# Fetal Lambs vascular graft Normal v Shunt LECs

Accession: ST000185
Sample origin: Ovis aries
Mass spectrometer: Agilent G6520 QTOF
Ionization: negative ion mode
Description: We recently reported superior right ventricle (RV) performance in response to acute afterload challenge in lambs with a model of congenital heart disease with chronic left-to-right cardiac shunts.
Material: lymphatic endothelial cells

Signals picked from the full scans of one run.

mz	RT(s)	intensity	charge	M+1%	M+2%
184.962	34	1.0e3	-	-	-
468.893	34	8.6e2	-	-	-
292.887	34	8.4e2	-	-	-
194.937	35	1.2e3	-	-	-
445.186	35	1.2e3	-	-	-
412.845	36	1.2e3	-	-	-
181.000	36	1.0e3	-	-	-
220.922	38	1.1e3	-	-	-
189.006	39	8.3e2	-	-	-
222.028	40	9.2e2	-	-	-
172.830	40	8.8e2	-	-	-
436.862	42	1.3e3	-	-	-
241.216	42	1.0e3	-	-	-
363.007	42	8.8e2	-	-	-
323.010	43	1.2e3	-	-	-
130.991	43	1.1e3	-	-	-
218.926	44	1.3e3	-	-	-
171.102	44	9.4e2	-	-	-
249.973	44	9.3e2	-	-	-
486.941	45	9.0e2	-	-	-
235.182	45	8.7e2	-	-	-
295.227	46	1.4e3	-	-	-
445.193	46	1.2e3	-	-	-
293.193	46	1.1e3	-	-	-
297.244	46	1.0e3	-	-	-
342.956	47	9.5e2	-	-	-
173.959	47	8.4e2	-	-	-
247.056	48	1.6e3	-	-	-
484.937	48	9.9e2	-	-	-
458.924	48	9.4e2	-	-	-
252.903	49	1.2e3	-	-	-
396.846	49	9.4e2	-	-	-
285.097	50	1.4e3	-	-	-
177.040	50	1.1e3	-	-	-
202.987	51	1.4e3	-	-	-
440.855	51	1.0e3	-	-	-
432.909	51	8.7e2	-	-	-
386.819	51	8.7e2	-	-	-
466.888	52	8.7e2	-	-	-
277.203	53	1.3e3	-	-	-
470.896	53	9.1e2	-	-	-
444.937	53	8.4e2	-	-	-
186.967	54	1.1e3	-	-	-
354.850	54	8.5e2	-	-	-
209.067	54	8.3e2	-	-	-
164.998	55	1.2e3	-	-	-
249.149	55	9.9e2	-	-	-
185.152	55	8.6e2	-	-	-
402.981	56	8.7e2	-	-	-
285.102	59	1.2e3	-	-	-
174.956	59	9.9e2	-	-	-
438.853	60	1.3e3	-	-	-
412.848	60	1.3e3	-	-	-
323.012	60	1.2e3	-	-	-
256.896	60	1.1e3	-	-	-
293.187	60	1.0e3	-	-	-
297.153	61	9.3e2	-	-	-
161.001	61	8.7e2	-	-	-
448.885	62	1.0e3	-	-	-
351.231	62	8.5e2	-	-	-
440.856	63	9.1e2	-	-	-
472.895	63	8.6e2	-	-	-
462.900	63	8.5e2	-	-	-
285.099	64	1.4e3	-	-	-
220.923	64	9.7e2	-	-	-
230.984	64	9.1e2	-	-	-
418.885	64	8.7e2	-	-	-
208.068	65	1.5e3	-	-	-
280.993	65	1.3e3	-	-	-
186.963	65	1.0e3	-	-	-
173.958	65	8.7e2	-	-	-
218.923	66	1.4e3	-	-	-
121.035	66	1.3e3	-	-	-
188.941	66	1.0e3	-	-	-
209.006	66	1.0e3	-	-	-
243.967	67	1.6e3	-	-	-
361.010	67	1.3e3	-	-	-
482.938	67	9.1e2	-	-	-
446.894	67	8.5e2	-	-	-
277.203	68	1.2e3	-	-	-
222.026	68	1.2e3	-	-	-
249.973	69	1.1e3	-	-	-
250.018	69	1.0e3	-	-	-
336.898	70	8.3e2	-	-	-
208.072	72	1.2e3	-	-	-
434.886	72	1.1e3	-	-	-
440.849	72	9.0e2	-	-	-
388.818	72	8.8e2	-	-	-
202.987	73	1.8e3	-	-	-
258.920	73	8.7e2	-	-	-
241.218	74	1.2e3	-	-	-
342.962	74	1.1e3	-	-	-
220.927	74	9.4e2	-	-	-
484.942	74	9.4e2	-	-	-
158.918	74	9.0e2	-	-	-
249.151	74	9.0e2	-	-	-
330.979	74	8.3e2	-	-	-
192.881	75	1.6e3	-	-	-
165.002	75	1.3e3	-	-	-
186.967	75	9.9e2	-	-	-
